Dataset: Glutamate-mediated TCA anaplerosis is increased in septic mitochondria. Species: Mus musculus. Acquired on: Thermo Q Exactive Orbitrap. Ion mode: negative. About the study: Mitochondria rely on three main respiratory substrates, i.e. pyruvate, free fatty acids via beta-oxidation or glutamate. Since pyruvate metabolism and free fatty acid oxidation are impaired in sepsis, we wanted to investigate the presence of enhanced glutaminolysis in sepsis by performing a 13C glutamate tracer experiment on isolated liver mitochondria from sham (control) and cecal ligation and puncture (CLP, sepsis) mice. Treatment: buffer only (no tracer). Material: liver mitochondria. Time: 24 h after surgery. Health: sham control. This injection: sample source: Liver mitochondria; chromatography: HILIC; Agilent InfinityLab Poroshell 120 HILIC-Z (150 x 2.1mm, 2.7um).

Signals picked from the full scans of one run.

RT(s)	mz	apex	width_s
1861	415.356	2.0e6	10
1861	483.275	1.0e6	5
1861	355.265	9.4e5	12
1861	434.239	7.5e5	5
1861	240.234	5.9e5	6
1861	212.166	5.9e5	7
1861	428.282	4.2e5	5
1861	440.388	2.4e5	7
1862	272.224	3.3e5	7
1864	441.266	4.8e5	6
1864	468.285	3.3e5	6
1864	142.124	2.8e5	20
1865	225.187	4.4e6	2
1865	381.233	1.1e6	5
1865	423.332	3.4e5	22
1865	677.523	2.4e5	5
1865	236.178	2.3e5	6
1865	461.154	2.1e5	6
1865	353.232	5.4e5	5
1866	309.281	4.5e6	16
1866	335.246	2.4e6	6
1866	455.330	2.3e6	7
1866	401.132	5.1e5	7
1866	283.240	2.2e5	10
1867	277.182	2.3e5	6
1867	238.344	2.2e5	5
1867	465.324	2.0e5	10
1868	307.190	5.0e5	5
1868	599.361	4.5e5	5
1868	554.529	3.1e5	12
1868	443.387	2.0e5	8
1869	597.306	2.7e6	5
1871	627.501	3.3e5	75
1871	323.170	3.9e5	7
1872	345.245	2.7e6	6
1872	269.261	9.6e5	7
1873	368.330	5.7e5	8
1873	425.259	3.6e5	5
1873	391.264	3.2e5	13
1873	428.351	6.5e5	8
1875	213.187	2.5e6	8
1875	559.306	2.3e5	5
1875	269.250	1.7e6	21
1875	220.148	4.5e5	7
1876	582.380	1.0e6	138
1876	367.233	4.0e5	14
1876	422.340	2.1e5	7
1877	321.245	8.9e5	7
1877	301.167	3.3e5	7
1877	270.253	2.9e5	21
1877	407.330	1.9e5	8
1878	417.212	6.8e5	16
1878	526.461	5.3e5	16
1878	509.291	4.8e5	6
1878	316.148	2.9e5	11
1879	469.286	2.0e5	5
1880	415.356	2.4e6	8
1880	295.229	6.4e5	7
1880	346.251	2.7e5	6
1880	225.198	2.5e5	7
1881	417.335	8.0e5	9
1881	299.271	2.3e5	11
1883	374.283	3.6e5	15
1883	583.383	3.7e5	123
1884	585.307	3.0e5	6
1885	301.161	1.5e6	7
1885	539.354	2.1e5	11
1886	341.271	2.2e5	6
1886	436.285	5.9e5	62
1886	440.351	2.4e5	6
1888	321.212	5.8e5	5
1888	248.203	2.7e5	7
1889	275.203	6.3e5	6
1890	379.248	6.0e5	6
1890	311.260	2.3e5	8
1890	629.520	2.2e5	6
1890	353.217	5.0e5	8
1890	683.287	1.9e5	43
1892	446.293	1.1e6	6
1892	299.260	4.1e5	7
1892	487.414	3.2e5	8
1894	251.203	3.6e6	2
1894	425.376	1.4e6	7
1894	400.287	3.0e5	7
1894	454.298	2.0e5	8
1895	285.245	2.2e5	9
1895	682.284	6.3e5	44
1896	299.203	4.0e5	6
1896	485.434	3.7e5	7
1896	349.287	2.1e5	6
1896	496.414	2.5e5	7
1899	357.313	2.1e5	14
1899	114.093	2.0e5	42
1899	371.318	4.0e5	7
1900	599.322	3.8e5	5
1902	254.250	4.6e6	7
1902	266.214	3.4e5	8
1902	356.301	3.2e5	28
1902	313.240	3.2e5	5
1902	125.097	8.5e5	8
1902	509.396	7.6e5	6
1902	759.665	7.2e5	7
1903	773.680	3.7e5	8
1903	873.748	5.6e5	8
1904	269.250	4.4e6	4
1905	299.260	3.3e5	8
1905	417.335	4.9e5	10
1906	283.276	1.5e6	7
1907	554.456	5.2e5	8
1907	494.435	3.1e5	8
1907	415.319	2.7e5	36
1909	355.298	1.4e6	28
1909	441.324	2.4e5	12
1909	568.544	3.9e5	12
1910	303.234	1.2e6	14
1910	239.203	9.3e5	8
1912	745.649	4.7e5	6
1912	495.380	3.3e5	6
1912	859.733	3.6e5	8
1912	338.271	2.1e5	7
1913	240.234	2.0e6	6
1913	309.187	7.0e5	7
1913	371.329	4.9e5	6
1913	304.237	2.6e5	14
1913	746.652	2.5e5	6
1913	111.082	2.4e5	6
1914	223.029	6.2e5	6
1914	415.356	5.2e5	6
1915	336.375	2.0e6	5
1915	252.360	1.9e6	3
1915	277.218	6.7e5	6
1915	586.648	4.9e5	4
1915	335.369	4.4e5	5
1915	239.061	4.3e5	6
1915	509.752	2.7e5	5
1915	418.379	2.4e5	5
1915	600.663	2.2e5	5
1915	314.393	2.1e5	6
1915	465.324	2.0e5	9
1915	700.733	2.9e5	6
1916	251.353	2.6e5	6
1916	323.260	2.3e5	11
1917	283.276	1.1e6	10
1917	820.596	3.9e5	187
1917	788.543	3.0e5	180
1917	485.434	2.3e5	8
1918	681.324	5.5e5	6
1920	792.575	2.7e5	167
1920	241.218	1.1e6	12
1922	469.439	1.4e6	11
1924	309.206	1.1e6	7
1924	559.479	2.2e5	7
1927	407.222	2.4e5	5
1927	865.576	2.3e5	173
1927	345.243	2.1e5	8
1927	388.298	4.0e6	7
1927	448.320	1.2e6	7
1928	469.403	5.9e5	8
1928	332.272	2.6e5	14
1929	415.356	1.4e6	12
1929	339.303	6.8e5	9
1930	389.269	2.2e5	10
1930	489.279	4.7e5	5
1931	299.260	1.4e6	9
1931	633.493	3.5e5	5
1931	747.579	2.6e5	5
1932	383.222	8.2e5	5
1933	528.477	3.7e5	12
1933	297.281	3.0e5	17
1934	457.403	1.5e6	8
1934	381.206	3.4e5	6
1934	459.329	2.4e5	38
1934	397.381	2.3e5	6
1934	631.478	1.9e5	6
1936	471.335	4.4e5	6
1936	355.298	1.2e6	12
1936	297.244	6.2e5	8
1936	359.221	4.2e5	9
1936	763.586	3.1e5	190
1937	473.284	3.7e6	6
1939	125.097	7.2e5	9
1939	867.592	2.8e5	169
1939	123.012	2.4e5	78
1939	352.287	2.1e5	9
1940	254.250	4.2e6	8
1940	873.748	7.3e5	9
1940	759.665	6.0e5	9
1940	509.396	4.7e5	8
1941	842.590	1.5e6	196
1941	773.680	4.6e5	9
1942	524.280	3.5e6	28
1942	500.280	3.3e6	29
1942	819.593	1.3e6	193
1943	265.218	2.9e5	7
1944	383.176	9.5e5	8
1944	323.155	5.7e5	9
1944	525.284	1.1e6	29
1944	501.284	9.0e5	29
1944	455.387	2.0e5	15
1945	327.234	4.1e5	8
